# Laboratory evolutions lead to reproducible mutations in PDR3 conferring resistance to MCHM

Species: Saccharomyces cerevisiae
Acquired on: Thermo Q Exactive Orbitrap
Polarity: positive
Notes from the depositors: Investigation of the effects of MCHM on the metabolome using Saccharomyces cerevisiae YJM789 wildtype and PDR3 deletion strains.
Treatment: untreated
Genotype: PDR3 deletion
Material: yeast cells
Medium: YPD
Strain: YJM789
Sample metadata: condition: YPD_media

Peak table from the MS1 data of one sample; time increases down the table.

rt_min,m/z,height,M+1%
3.02,544.747,1.5e6,49
3.02,424.704,3.6e5,-
3.02,295.151,3.5e5,-
3.02,330.775,3.0e5,-
3.03,500.912,1.4e6,65
3.03,605.218,3.5e5,-
3.03,454.415,2.4e5,-
3.03,133.521,1.7e5,-
3.03,268.176,1.6e5,-
3.05,549.247,9.8e5,81
3.05,256.645,7.2e5,-
3.05,545.739,3.6e5,56
3.05,605.885,2.3e5,-
3.05,243.027,1.7e5,-
3.05,218.975,1.3e5,-
3.05,128.082,1.2e5,-
3.06,91.505,2.1e6,-
3.06,405.728,1.8e6,38
3.06,288.794,2.1e5,-
3.06,320.675,2.0e5,-
3.06,283.152,1.3e5,-
3.09,395.855,6.6e5,-
3.09,203.614,3.0e5,-
3.10,69.994,1.1e6,-
3.10,491.547,8.5e5,66
3.10,98.962,5.8e5,-
3.10,277.974,5.4e5,-
3.10,238.953,5.2e5,-
3.10,134.032,4.5e5,-
3.10,169.998,1.4e5,-
3.10,145.036,1.4e5,-
3.11,100.511,2.2e6,-
3.11,140.996,2.2e6,-
3.11,115.965,1.9e6,-
3.11,157.989,1.8e6,-
3.11,198.018,1.7e6,-
3.11,132.032,1.5e6,-
3.11,182.023,1.3e6,-
3.11,236.957,1.2e6,-
3.11,207.018,1.1e6,-
